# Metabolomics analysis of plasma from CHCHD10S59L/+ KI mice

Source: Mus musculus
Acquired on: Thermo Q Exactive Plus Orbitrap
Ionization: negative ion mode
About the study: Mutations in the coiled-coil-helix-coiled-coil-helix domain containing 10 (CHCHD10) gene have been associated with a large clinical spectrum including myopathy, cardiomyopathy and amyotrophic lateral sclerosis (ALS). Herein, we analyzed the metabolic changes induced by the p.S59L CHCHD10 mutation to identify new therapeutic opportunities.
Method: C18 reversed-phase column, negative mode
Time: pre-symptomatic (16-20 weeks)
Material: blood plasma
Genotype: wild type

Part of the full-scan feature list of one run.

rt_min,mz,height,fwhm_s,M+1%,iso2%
0.60,263.850,1.4e5,15,-,-
0.60,239.903,7.8e5,21,-,-
0.60,500.785,3.3e5,16,18,-
0.60,241.883,2.1e5,19,-,-
0.60,395.781,1.7e5,13,-,-
0.61,205.936,5.3e5,21,-,-
0.61,259.856,4.7e5,18,-,-
0.61,236.930,4.2e5,21,-,-
0.61,342.825,3.3e5,18,-,-
0.61,469.782,2.3e5,15,-,-
0.61,324.859,5.4e5,16,-,-
0.61,218.854,3.0e5,18,-,-
0.62,161.925,1.7e5,17,-,-
0.62,188.858,1.3e5,20,-,-
0.63,508.737,1.8e5,3,-,-
0.63,318.817,1.5e5,2,-,-
0.63,347.837,3.2e5,2,21,-
0.63,363.815,2.5e5,3,-,-
0.63,466.835,2.4e5,3,24,-
0.63,439.815,1.8e5,2,-,-
0.63,281.855,1.6e5,2,-,-
0.63,114.988,6.7e5,1,-,-
0.63,482.812,4.4e5,3,-,-
0.63,184.903,3.3e5,3,-,-
0.63,391.810,3.2e5,3,-,-
0.63,150.946,1.8e5,3,-,-
0.63,431.790,1.6e5,2,31,-
0.63,265.878,1.6e5,2,-,-
0.64,322.887,5.8e5,3,-,-
0.64,218.982,3.4e5,3,-,-
0.64,166.924,3.0e5,3,-,-
0.64,320.887,2.8e5,3,-,-
0.64,136.931,1.5e5,2,-,-
0.64,289.889,1.5e5,2,-,-
0.64,596.793,1.4e5,2,-,-
0.64,161.947,1.3e5,5,-,-
0.64,164.927,8.8e5,3,-,-
0.64,444.820,5.0e5,2,28,-
0.64,294.886,3.2e5,2,-,-
0.64,247.886,2.9e5,3,-,-
0.64,348.941,1.4e5,2,-,-
0.64,305.927,1.3e5,2,-,-
0.65,551.800,5.9e5,2,-,-
0.65,438.864,3.7e5,2,19,-
0.65,408.866,2.6e5,2,-,-
0.65,634.839,2.6e5,1,-,-
0.65,574.778,2.3e5,2,-,-
0.65,694.789,2.1e5,1,-,-
0.65,612.771,1.8e5,2,-,-
0.65,273.911,1.7e5,3,-,-
0.65,568.823,1.6e5,2,-,-
0.65,521.843,1.4e5,2,-,-
0.65,590.756,1.4e5,2,-,-
0.65,454.841,1.4e5,2,-,-
0.65,328.895,1.3e5,3,-,-
0.65,308.907,7.3e5,2,-,-
0.65,330.840,7.2e5,2,18,-
0.65,278.908,7.2e5,2,14,43
0.65,314.862,6.5e5,2,-,-
0.65,389.887,6.1e5,2,31,30
0.65,360.867,5.5e5,2,27,20
0.65,519.845,5.2e5,2,-,-
0.65,292.930,4.7e5,2,-,-
0.65,665.781,4.5e5,2,27,22
0.65,678.811,4.1e5,1,30,-
0.65,422.887,3.5e5,2,-,-
0.65,452.846,3.0e5,3,-,-
0.65,662.834,2.8e5,1,48,-
0.65,681.758,2.7e5,2,-,-
0.65,460.798,2.6e5,2,-,-
0.65,276.954,2.6e5,2,-,-
0.65,649.803,2.5e5,2,46,56
0.65,552.846,2.5e5,1,-,-
0.65,324.883,2.4e5,3,-,-
0.65,504.882,2.3e5,2,-,-
0.65,618.862,2.1e5,2,44,47
0.65,566.825,1.9e5,2,-,-
0.65,376.845,1.8e5,2,-,-
0.65,779.762,1.8e5,1,-,-
0.65,406.911,1.8e5,2,-,-
0.65,363.889,1.8e5,2,-,-
0.65,792.792,1.6e5,1,-,-
0.65,522.847,1.6e5,1,-,-
0.65,558.800,1.5e5,2,-,-
0.65,244.892,1.4e5,2,-,-
0.65,316.895,1.4e5,2,-,-
0.65,795.739,1.4e5,2,-,-
0.65,808.770,1.4e5,1,-,-
0.65,361.891,1.3e5,2,-,-
0.65,776.811,1.2e5,3,-,-
0.66,386.940,8.9e5,2,-,-
0.66,516.898,7.5e5,2,44,46
0.66,118.965,6.6e5,4,-,-
0.66,262.931,6.4e5,2,-,-
0.66,244.964,6.1e5,2,28,30
0.66,387.941,4.1e5,2,-,-
0.66,200.880,4.0e5,3,-,-
0.66,264.928,3.6e5,2,-,-
0.66,388.937,3.5e5,2,30,-
0.66,428.842,2.9e5,2,47,-
